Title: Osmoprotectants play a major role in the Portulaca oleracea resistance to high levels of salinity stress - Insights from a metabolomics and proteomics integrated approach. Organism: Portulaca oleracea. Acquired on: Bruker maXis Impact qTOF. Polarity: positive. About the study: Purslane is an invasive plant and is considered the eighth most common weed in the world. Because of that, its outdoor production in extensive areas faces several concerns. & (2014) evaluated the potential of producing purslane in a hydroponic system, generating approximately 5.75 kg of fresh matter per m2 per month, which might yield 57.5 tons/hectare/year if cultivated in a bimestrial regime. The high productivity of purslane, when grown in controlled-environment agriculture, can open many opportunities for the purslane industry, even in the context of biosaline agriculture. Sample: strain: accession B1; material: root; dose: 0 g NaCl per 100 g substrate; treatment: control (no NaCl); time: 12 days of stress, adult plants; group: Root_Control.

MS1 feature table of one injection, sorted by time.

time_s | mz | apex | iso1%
150 | 751.537 | 8.5e2 | -
150 | 468.389 | 1.2e3 | -
150 | 359.316 | 1.2e3 | -
150 | 812.554 | 9.7e2 | -
150 | 490.859 | 8.0e2 | -
151 | 416.361 | 1.2e3 | -
151 | 571.394 | 8.4e2 | -
151 | 642.799 | 8.2e2 | -
151 | 955.183 | 7.4e2 | -
151 | 437.341 | 8.4e2 | -
152 | 728.520 | 8.4e2 | -
152 | 506.854 | 7.9e2 | -
152 | 752.037 | 6.9e2 | -
152 | 810.078 | 6.8e2 | -
152 | 430.913 | 8.7e2 | -
152 | 483.355 | 8.4e2 | -
153 | 366.373 | 7.9e2 | -
153 | 722.515 | 7.2e2 | -
153 | 720.531 | 7.5e2 | -
153 | 299.875 | 6.8e2 | -
154 | 378.900 | 1.1e3 | -
154 | 838.597 | 8.9e2 | -
154 | 306.895 | 8.7e2 | -
154 | 681.494 | 8.4e2 | -
154 | 685.464 | 1.1e3 | -
154 | 372.885 | 9.1e2 | -
155 | 436.278 | 9.9e2 | -
155 | 295.921 | 9.8e2 | -
155 | 433.332 | 7.8e2 | -
155 | 662.147 | 6.9e2 | -
156 | 315.158 | 8.0e2 | -
156 | 486.307 | 7.0e2 | -
156 | 455.315 | 7.0e2 | -
156 | 453.336 | 9.8e2 | -
156 | 353.266 | 9.6e2 | -
156 | 645.472 | 8.2e2 | -
157 | 415.378 | 1.2e3 | -
157 | 960.655 | 9.7e2 | -
157 | 754.523 | 7.6e2 | -
157 | 665.400 | 1.3e3 | -
158 | 810.576 | 8.3e2 | -
158 | 406.330 | 8.2e2 | -
158 | 955.184 | 7.0e2 | -
158 | 733.387 | 1.0e3 | -
158 | 345.135 | 9.9e2 | -
158 | 299.258 | 8.0e2 | -
159 | 1143.805 | 6.7e2 | 91
159 | 489.807 | 1.1e3 | -
159 | 354.283 | 9.6e2 | -
159 | 1222.990 | 8.5e2 | -
159 | 987.691 | 8.2e2 | -
159 | 575.429 | 7.5e2 | -
159 | 438.374 | 7.0e2 | -
161 | 324.152 | 7.9e2 | -
161 | 549.405 | 7.2e2 | -
161 | 809.578 | 9.1e2 | -
161 | 1175.812 | 9.0e2 | -
161 | 604.390 | 8.0e2 | -
161 | 868.122 | 7.5e2 | -
161 | 359.317 | 7.1e2 | -
161 | 925.660 | 7.0e2 | -
162 | 789.489 | 7.6e2 | -
162 | 461.362 | 7.3e2 | -
162 | 653.397 | 1.1e3 | -
162 | 468.389 | 9.1e2 | -
162 | 509.848 | 9.0e2 | -
162 | 455.316 | 7.8e2 | -
162 | 896.640 | 7.7e2 | -
162 | 377.325 | 7.0e2 | -
162 | 975.690 | 7.0e2 | -
163 | 768.561 | 9.5e2 | -
163 | 926.162 | 7.4e2 | -
163 | 739.509 | 1.1e3 | -
163 | 773.518 | 1.0e3 | -
163 | 1521.968 | 1.0e3 | -
163 | 711.430 | 9.6e2 | -
163 | 836.273 | 7.8e2 | -
164 | 723.516 | 1.3e3 | -
164 | 438.378 | 9.6e2 | -
164 | 372.320 | 8.7e2 | -
164 | 551.503 | 9.5e2 | -
164 | 751.535 | 8.8e2 | -
164 | 436.277 | 8.7e2 | -
165 | 430.376 | 1.1e3 | -
166 | 584.398 | 8.6e2 | -
166 | 359.316 | 8.5e2 | -
166 | 306.894 | 7.3e2 | -
166 | 740.543 | 1.1e3 | -
166 | 330.176 | 8.7e2 | -
166 | 467.325 | 8.4e2 | -
166 | 743.540 | 7.0e2 | -
166 | 397.273 | 6.8e2 | -
167 | 590.441 | 1.3e3 | -
167 | 522.597 | 1.2e3 | -
167 | 802.536 | 9.8e2 | 74
167 | 523.601 | 7.2e2 | -
167 | 451.354 | 9.2e2 | -
167 | 312.297 | 8.9e2 | -
168 | 400.423 | 1.2e3 | -
168 | 549.408 | 1.0e3 | -
168 | 381.409 | 7.4e2 | -
168 | 606.471 | 7.3e2 | -
168 | 486.305 | 9.3e2 | -
168 | 450.342 | 9.0e2 | -
168 | 333.277 | 7.2e2 | -
169 | 339.346 | 1.2e3 | -
169 | 612.431 | 1.1e3 | -
169 | 742.537 | 1.0e3 | -
169 | 327.079 | 8.0e2 | -
169 | 983.704 | 8.0e2 | -
169 | 758.885 | 9.8e2 | 79
170 | 441.371 | 9.0e2 | -
170 | 324.153 | 8.6e2 | -
170 | 810.077 | 6.8e2 | -
170 | 867.620 | 9.5e2 | -
170 | 467.352 | 8.2e2 | -
170 | 959.966 | 7.8e2 | -
170 | 1013.226 | 7.0e2 | -
171 | 623.030 | 1.1e3 | -
171 | 796.584 | 9.2e2 | -
171 | 371.101 | 7.6e2 | -
171 | 664.466 | 7.6e2 | -
171 | 526.431 | 7.2e2 | -
171 | 896.641 | 8.0e2 | -
171 | 331.922 | 7.8e2 | -
172 | 315.157 | 9.7e2 | -
172 | 868.122 | 8.1e2 | -
172 | 704.521 | 1.1e3 | -
172 | 797.580 | 7.2e2 | -
173 | 839.099 | 8.0e2 | -
173 | 300.896 | 8.0e2 | -
174 | 558.524 | 1.3e3 | -
174 | 453.785 | 6.8e2 | -
174 | 372.319 | 8.6e2 | -
174 | 492.840 | 8.4e2 | -
174 | 363.310 | 7.4e2 | -
174 | 1045.769 | 7.2e2 | -
174 | 1178.877 | 7.2e2 | -
175 | 926.161 | 1.0e3 | -
175 | 547.489 | 9.6e2 | -
175 | 308.194 | 8.4e2 | -
175 | 735.403 | 1.3e3 | -
175 | 1146.824 | 1.0e3 | -
175 | 718.534 | 7.2e2 | -
176 | 1191.840 | 1.2e3 | -
176 | 559.435 | 8.9e2 | -
176 | 955.180 | 7.2e2 | -
176 | 868.120 | 1.1e3 | -
176 | 354.284 | 8.5e2 | -
176 | 1042.245 | 7.3e2 | -
177 | 719.379 | 1.1e3 | -
177 | 662.148 | 6.9e2 | -
177 | 471.795 | 8.8e2 | -
178 | 989.704 | 1.3e3 | -
178 | 663.452 | 1.1e3 | -
178 | 681.493 | 8.8e2 | -
179 | 758.884 | 8.1e2 | -
180 | 463.297 | 1.2e3 | -
180 | 983.704 | 9.0e2 | -
180 | 720.188 | 8.8e2 | -
180 | 959.961 | 8.6e2 | -
180 | 700.506 | 8.3e2 | -
181 | 467.333 | 1.3e3 | -
181 | 437.339 | 1.3e3 | -
181 | 430.911 | 9.4e2 | -
182 | 353.266 | 9.3e2 | -
182 | 897.140 | 9.0e2 | -
182 | 445.368 | 8.6e2 | -
182 | 461.363 | 1.0e3 | -
182 | 373.933 | 8.2e2 | -
182 | 436.277 | 7.9e2 | -
182 | 716.517 | 7.5e2 | -
182 | 354.284 | 6.9e2 | -
183 | 466.316 | 1.1e3 | -
183 | 759.563 | 9.1e2 | -
183 | 704.520 | 8.2e2 | -
184 | 809.578 | 7.5e2 | -
184 | 954.683 | 9.4e2 | -
184 | 486.306 | 9.1e2 | -
184 | 719.856 | 8.0e2 | -
185 | 345.142 | 1.0e3 | -
185 | 286.107 | 9.2e2 | -
185 | 797.576 | 8.6e2 | -
185 | 397.271 | 6.9e2 | -
185 | 422.303 | 8.3e2 | -
185 | 297.242 | 8.2e2 | -
186 | 324.152 | 8.9e2 | -
186 | 440.871 | 8.6e2 | -
187 | 299.873 | 1.2e3 | -
187 | 377.326 | 9.3e2 | -
187 | 779.537 | 9.2e2 | -
187 | 681.493 | 8.9e2 | -
187 | 499.318 | 7.4e2 | -
188 | 867.618 | 8.1e2 | -
188 | 739.199 | 7.5e2 | -
188 | 300.894 | 1.1e3 | -
188 | 966.619 | 1.0e3 | -
188 | 526.430 | 8.2e2 | -
188 | 1222.987 | 8.2e2 | -
188 | 399.358 | 7.8e2 | -
